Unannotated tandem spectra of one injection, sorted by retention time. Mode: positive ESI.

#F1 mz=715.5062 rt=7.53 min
strong (>30%): 133.094 307.281 325.293
medium (5-30%): 89.066 95.092 145.095 177.123 221.151 245.241 263.252 308.284 326.296 712.467 712.967 713.470
weak (<5%): 87.050 109.108 123.124 134.097 279.248 309.293 335.313

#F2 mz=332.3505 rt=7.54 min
strong (>30%): 91.061 240.282 332.350
medium (5-30%): 241.285
weak (<5%): 92.064 242.290

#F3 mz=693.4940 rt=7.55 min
strong (>30%): 133.094 307.281 325.293
medium (5-30%): 87.050 89.066 95.092 109.108 145.095 177.123 245.240 263.252 308.285 326.297 690.451 690.954
weak (<5%): 81.076 101.066 123.125 134.098 147.126 309.292 691.458

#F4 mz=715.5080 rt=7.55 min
strong (>30%): 133.094 307.281 325.293
medium (5-30%): 89.066 95.092 109.108 145.095 177.123 245.241 263.253 305.266 308.285 309.291 326.297 351.310 712.468 712.969
weak (<5%): 87.050 101.066 175.107 221.152 713.472

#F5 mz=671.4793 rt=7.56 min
strong (>30%): 133.094 307.281 325.294
medium (5-30%): 87.050 89.066 95.092 109.108 131.079 145.094 177.123 245.242 263.252 305.265 308.285 309.294 326.296 668.438 668.939 669.443
weak (<5%): 123.125 135.125 221.152

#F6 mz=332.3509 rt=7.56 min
strong (>30%): 91.061 240.283 332.351
medium (5-30%): 241.286
weak (<5%): 92.064

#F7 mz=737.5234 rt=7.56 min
strong (>30%): 133.094 307.281 325.293
medium (5-30%): 87.050 89.066 134.097 145.095 177.122 221.151 245.240 263.252 305.266 308.285 309.293 323.276 326.297 351.308 734.482 734.984
weak (<5%): 95.092 101.066 109.108

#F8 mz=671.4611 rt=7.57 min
strong (>30%): 133.091 307.273
medium (5-30%): 87.048 89.064 95.089 109.106 145.091 177.118 245.233 263.245 305.257 308.276 309.284 325.284 326.287 351.302 668.422
weak (<5%): 101.064 121.105 131.074 134.095 669.413

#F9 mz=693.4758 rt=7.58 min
strong (>30%): 89.063 133.091 177.118 307.273
medium (5-30%): 87.048 95.089 101.064 109.105 131.075 135.121 145.091 245.235 263.245 305.257 306.259 308.276 309.285 325.284 326.288 351.301 690.432 690.935

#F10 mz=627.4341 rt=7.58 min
strong (>30%): 89.063 133.090 307.273
medium (5-30%): 87.048 95.090 101.064 109.105 121.106 135.121 145.091 149.137 177.118 245.234 263.244 305.257 308.276 309.287 325.285 625.449
weak (<5%): 123.122 326.288 624.396

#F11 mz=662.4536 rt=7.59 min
strong (>30%): 89.063 133.091 177.118 305.257 307.272
medium (5-30%): 87.048 95.089 101.064 109.105 121.105 145.092 149.136 153.133 221.146 237.192 308.277 309.286 321.291 325.283 351.300 659.413 659.911

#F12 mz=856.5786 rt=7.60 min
strong (>30%): 307.256
medium (5-30%): 89.059 133.083 145.083 177.108 189.108 305.240 308.259 325.266 856.579
weak (<5%): 101.058 146.086 233.135 245.220 263.231 289.246 309.265 333.271 351.281 395.307 439.331 821.543

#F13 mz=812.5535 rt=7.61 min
strong (>30%): 307.256
medium (5-30%): 133.083 145.083 177.108 305.240 308.259 325.266 812.554
weak (<5%): 89.059 101.058 146.086 189.108 245.220 263.231 289.246 309.265 333.271 335.287 351.281 395.307 439.331 777.517

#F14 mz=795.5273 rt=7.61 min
strong (>30%): 307.256
medium (5-30%): 133.083 145.083 305.241 308.259
weak (<5%): 89.059 95.084 101.058 146.087 177.108 189.108 245.220 263.231 289.246 306.242 309.266 325.267 333.271 351.280 439.331 793.453 793.957

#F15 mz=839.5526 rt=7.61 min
strong (>30%): 307.256
medium (5-30%): 89.059 133.083 145.083 177.108 189.108 305.241 308.259
weak (<5%): 99.042 101.058 146.087 221.133 245.220 263.230 289.246 306.244 309.266 325.266 333.270 351.282 837.479 837.981

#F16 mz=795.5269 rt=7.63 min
strong (>30%): 307.256
medium (5-30%): 133.083 145.082 305.240 308.259
weak (<5%): 89.059 95.084 101.058 109.099 146.086 177.108 189.108 245.221 263.230 289.246 306.244 309.265 325.265 333.269 351.281 793.455 793.955

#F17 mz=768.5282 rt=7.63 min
strong (>30%): 307.256
medium (5-30%): 89.059 133.083 145.083 177.108 305.240 308.259 768.527
weak (<5%): 95.084 101.058 189.108 245.220 263.230 289.246 306.244 309.265 325.266 333.270 335.286 351.280 439.331 733.492

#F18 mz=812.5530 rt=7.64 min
strong (>30%): 307.256
medium (5-30%): 89.059 133.083 145.082 177.108 189.108 305.240 308.259 325.266 812.552
weak (<5%): 101.058 146.087 149.129 221.133 245.220 263.231 289.246 306.244 309.265 333.271 351.281 777.517

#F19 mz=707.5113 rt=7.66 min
strong (>30%): 307.271
medium (5-30%): 133.090 145.089 305.255 308.274
weak (<5%): 89.063 95.089 101.063 109.105 121.104 123.120 149.137 177.118 189.117 245.232 263.243 289.259 306.258 309.279 325.282 335.303 351.298

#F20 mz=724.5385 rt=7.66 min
strong (>30%): 307.271
medium (5-30%): 89.063 133.090 145.090 177.117 305.255 308.274 724.538
weak (<5%): 95.089 101.063 109.105 189.117 245.232 263.243 289.260 306.259 309.280 325.282 333.288 335.303 351.297 689.501

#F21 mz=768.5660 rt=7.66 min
strong (>30%): 305.255 307.271
medium (5-30%): 89.063 133.089 145.090 177.117 306.259 308.274 768.565
weak (<5%): 101.063 109.104 121.104 135.121 149.137 153.131 189.117 263.243 289.260 309.280 325.281 335.304 351.298

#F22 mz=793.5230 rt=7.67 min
strong (>30%): 133.089 305.255 307.270
medium (5-30%): 87.047 89.063 145.090 177.117 306.258 308.274
weak (<5%): 101.063 121.104 131.074 134.093 135.120 149.136 153.131 175.100 221.145 261.227 287.244 309.280 790.486

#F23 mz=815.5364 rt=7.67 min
strong (>30%): 133.089 305.255 307.270
medium (5-30%): 89.063 131.074 135.120 145.090 149.136 177.117 221.144 306.259 308.274 309.281 812.592 813.597
weak (<5%): 95.089 101.063 121.104 153.131 175.102 261.228 287.244

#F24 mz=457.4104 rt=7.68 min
strong (>30%): 148.100 310.317 457.410
medium (5-30%): 100.079 149.103 311.321
weak (<5%): 101.082 112.079 113.086 114.094 130.090 131.097 191.143 312.324 354.345

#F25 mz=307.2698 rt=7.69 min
strong (>30%): 81.073 93.072 95.088 97.104 99.047 107.088 109.104 111.083 125.098 131.089 133.104 135.120 137.099 141.095 145.104 151.115 155.110 159.120 165.132 177.132 191.146 289.258

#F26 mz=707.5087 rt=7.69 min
strong (>30%): 307.270
medium (5-30%): 89.063 133.089 145.089 177.116 305.254 306.257 308.273
weak (<5%): 95.088 101.063 109.104 121.104 135.119 149.136 153.131 189.115 245.232 261.227 263.243 289.257 309.280 325.281

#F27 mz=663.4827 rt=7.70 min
strong (>30%): 307.270
medium (5-30%): 133.090 145.089 305.255 308.273
weak (<5%): 89.063 95.089 101.063 109.104 121.105 123.120 135.120 149.136 153.131 177.116 189.116 245.232 263.243 289.259 306.259 309.279 325.280

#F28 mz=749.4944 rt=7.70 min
strong (>30%): 133.089 305.254 307.270
medium (5-30%): 89.063 145.089 177.116 306.257 308.273
weak (<5%): 87.047 95.088 101.062 109.104 121.104 131.073 134.092 135.120 147.119 149.136 153.131 175.101 261.227 309.279

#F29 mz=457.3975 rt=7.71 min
strong (>30%): 148.096 310.309 457.398
medium (5-30%): 100.076 149.100 311.312
weak (<5%): 112.076 113.084 114.091 130.086 131.093 191.138 312.315 354.335

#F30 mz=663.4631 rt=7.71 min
strong (>30%): 307.262
medium (5-30%): 89.060 133.086 145.086 305.246 308.265
weak (<5%): 81.070 95.086 101.060 109.101 121.101 123.117 135.117 149.132 153.126 163.147 177.111 245.225 263.236 306.250 309.271 325.272

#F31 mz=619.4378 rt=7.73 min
strong (>30%): 307.261
medium (5-30%): 145.085 308.264
weak (<5%): 81.071 89.060 95.086 101.060 109.101 121.101 123.117 133.086 135.117 147.116 149.132 153.127 177.112 245.225 263.235 305.246 309.270 325.272 540.003

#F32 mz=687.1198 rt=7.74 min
strong (>30%): 89.063 133.089 307.271
medium (5-30%): 81.073 87.047 95.088 101.063 109.104 135.120 145.091 177.116 245.232 263.243 305.255 306.258 308.274 309.283 325.282 685.465
weak (<5%): 123.120 134.093 221.144

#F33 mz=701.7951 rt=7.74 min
strong (>30%): 133.089 307.270
medium (5-30%): 87.047 89.063 95.089 109.105 145.090 177.116 245.232 263.243 305.254 308.274 309.283 325.281
weak (<5%): 101.063 121.105 123.121 131.074 134.093 135.121 175.101 221.144

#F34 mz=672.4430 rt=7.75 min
strong (>30%): 89.063 133.089 307.270
medium (5-30%): 87.047 95.089 101.062 109.104 124.084 145.089 177.117 245.232 263.243 305.254 308.273 309.283 325.282 335.302
weak (<5%): 81.074 102.071 123.120 134.093 221.144

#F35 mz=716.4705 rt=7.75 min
strong (>30%): 133.089 307.271
medium (5-30%): 87.047 89.063 95.089 109.104 177.117 263.243 305.254 308.274 309.280
weak (<5%): 101.063 123.120 131.074 134.093 135.120 137.136 145.090 175.101 221.143 245.231 289.259

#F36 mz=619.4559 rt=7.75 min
strong (>30%): 307.270
medium (5-30%): 89.063 133.090 145.090 177.117 305.255 308.274 325.281
weak (<5%): 95.089 101.063 109.104 121.105 125.100 132.107 135.120 153.132 245.233 261.228 263.243 309.281 335.303 540.019

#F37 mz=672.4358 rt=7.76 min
strong (>30%): 89.062 133.088 307.267
medium (5-30%): 87.047 95.088 101.062 109.103 123.119 134.091 145.089 177.114 245.229 263.240 308.270 309.280
weak (<5%): 81.072 131.072 137.134 175.099 305.252 325.279 335.297

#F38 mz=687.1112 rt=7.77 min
strong (>30%): 89.062 133.088 307.267
medium (5-30%): 87.047 95.087 101.062 109.103 134.092 145.089 177.114 245.230 263.240 305.253 308.271 309.279 685.459
weak (<5%): 121.103 123.119 131.072 135.118 221.142 325.278

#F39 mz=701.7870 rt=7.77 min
strong (>30%): 133.088 307.267
medium (5-30%): 87.046 89.062 95.087 109.103 145.088 177.115 305.251 308.271 309.280
weak (<5%): 81.072 101.062 121.103 123.119 131.073 134.091 135.118 175.099 221.140 245.229 263.240

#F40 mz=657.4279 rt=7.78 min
strong (>30%): 89.062 133.088 307.267
medium (5-30%): 87.046 95.088 109.103 123.119 145.088 177.114 245.230 263.240 305.251 308.271 309.280 325.278
weak (<5%): 81.072 99.046 101.062 131.072 134.091 135.119 175.098

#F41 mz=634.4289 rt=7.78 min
strong (>30%): 133.088 307.266 325.278
medium (5-30%): 89.062 95.088 109.103 124.083 135.119 147.119 149.134 177.114 245.229 263.239 305.251 308.271 309.279 326.282 335.299 631.389 631.889
weak (<5%): 102.070 199.134

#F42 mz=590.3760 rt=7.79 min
strong (>30%): 133.082 307.253 325.263
medium (5-30%): 81.069 89.058 95.083 102.065 109.098 121.098 123.114 124.077 135.112 147.112 177.107 245.219 263.229 308.257 309.265 326.266 587.334
weak (<5%): 335.282 587.839

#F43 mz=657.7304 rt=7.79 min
strong (>30%): 89.058 133.082 307.253
medium (5-30%): 87.042 95.083 109.098 145.082 177.106 245.218 263.228 305.237 308.257 309.267
weak (<5%): 81.069 101.058 121.098 123.113 131.066 134.086 135.112 147.112 325.262

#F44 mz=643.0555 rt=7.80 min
strong (>30%): 89.058 133.082 307.253
medium (5-30%): 95.083 101.057 109.098 145.080 177.107 245.219 263.228 305.237 308.256 309.265 325.263 641.402
weak (<5%): 81.069 87.042 121.098 123.113 131.066 135.112 147.112

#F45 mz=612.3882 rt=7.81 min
strong (>30%): 89.058 133.082 307.253
medium (5-30%): 81.068 87.042 95.083 101.057 109.099 121.098 123.113 135.113 145.081 177.106 245.219 263.229 308.256 309.269 325.263 326.265 609.350
weak (<5%): 137.129 149.128

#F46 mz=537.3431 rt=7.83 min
strong (>30%): 133.082 307.251 325.261
medium (5-30%): 81.069 89.057 95.082 99.042 107.082 109.098 121.096 123.112 135.112 147.111 161.126 177.106 245.219 263.227 308.254 309.262 326.265 335.280 340.307

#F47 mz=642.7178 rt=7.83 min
strong (>30%): 89.057 133.081 307.251
medium (5-30%): 87.042 95.084 101.057 109.098 135.111 145.080 147.111 153.122 177.105 263.226 283.251 305.237 306.240 308.254 309.264
weak (<5%): 121.098 131.066 134.085 349.262

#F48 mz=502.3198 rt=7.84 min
strong (>30%): 89.056 133.080 307.248 325.259
medium (5-30%): 81.067 95.082 107.080 109.096 121.096 123.111 135.111 141.121 147.110 161.125 163.140 177.103 245.215 263.225 308.253 326.262 499.281 499.779

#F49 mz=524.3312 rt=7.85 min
strong (>30%): 89.057 133.079 307.248 325.258
medium (5-30%): 81.067 95.082 107.082 109.096 121.096 123.112 135.109 147.110 149.126 177.104 245.214 263.225 308.252 326.261 521.290 521.794 522.296 522.465

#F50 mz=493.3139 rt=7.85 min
strong (>30%): 307.248 325.259
medium (5-30%): 81.067 89.057 95.082 99.041 109.097 119.079 121.096 123.110 133.081 135.110 147.110 149.124 161.126 163.140 175.140 177.104 245.215 263.225 308.250 309.261

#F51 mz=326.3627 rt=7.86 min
strong (>30%): 326.363
medium (5-30%): 186.213
weak (<5%): 184.197 187.216

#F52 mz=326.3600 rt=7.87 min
strong (>30%): 326.360
medium (5-30%): 186.211
weak (<5%): 184.196 187.215

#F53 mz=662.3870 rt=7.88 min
strong (>30%): 133.078 307.246
medium (5-30%): 87.040 89.056 95.081 102.063 109.096 124.074 145.077 177.102 283.247 305.230 308.249 309.259
weak (<5%): 101.055 123.110 131.064 134.082 146.084 155.091 175.086 221.126

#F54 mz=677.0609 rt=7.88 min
strong (>30%): 133.079 307.246
medium (5-30%): 87.040 89.056 95.080 102.062 124.074 145.078 177.103 283.247 308.249 309.259
weak (<5%): 109.095 131.063 134.082 146.085 155.090 221.127 245.213 263.223 284.251 335.276

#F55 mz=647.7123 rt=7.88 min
strong (>30%): 133.079 307.246
medium (5-30%): 87.040 89.056 95.081 102.063 109.096 124.074 145.078 177.102 283.248 308.249 309.259 325.255
weak (<5%): 81.067 101.055 134.082 146.085 155.091 221.126 263.222 289.235

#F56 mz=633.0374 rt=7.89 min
strong (>30%): 133.079 307.246
medium (5-30%): 87.040 89.056 95.081 102.062 109.096 124.075 145.078 177.102 283.247 308.249 309.259
weak (<5%): 81.067 101.055 123.110 134.082 146.086 155.091 245.213 263.222 335.276

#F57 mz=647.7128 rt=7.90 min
strong (>30%): 133.079 307.246
medium (5-30%): 87.040 89.056 95.081 102.063 109.095 145.078 177.102 283.247 308.250 309.259 325.255
weak (<5%): 81.066 101.055 123.110 124.075 131.063 134.082 155.091 245.213 263.222

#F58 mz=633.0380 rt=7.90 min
strong (>30%): 89.056 133.079 307.246
medium (5-30%): 87.040 95.081 102.062 109.096 124.074 145.078 177.102 308.249 309.258
weak (<5%): 81.066 101.055 123.110 131.064 134.082 155.091 221.126 245.213 263.221 283.247

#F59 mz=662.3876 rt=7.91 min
strong (>30%): 133.079 307.246
medium (5-30%): 87.040 89.056 95.081 102.063 109.096 145.078 177.102 283.247 308.250 309.258
weak (<5%): 81.067 101.055 123.111 124.074 131.063 134.082 155.091 175.087 245.212 263.222

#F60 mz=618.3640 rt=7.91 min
strong (>30%): 133.079 307.246
medium (5-30%): 87.040 89.056 95.081 102.063 109.096 124.074 145.078 177.102 308.250 309.258
weak (<5%): 81.067 101.055 121.095 123.110 134.082 137.125 155.091 245.213 263.223 283.248

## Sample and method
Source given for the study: food metagenome
Mass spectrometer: maXis
Sample: method: C18 reverse phase, positive ESI, maXis Impact HD; extract: ethanol-water
Project: GFOP - Food - Plate1-26;28
Repository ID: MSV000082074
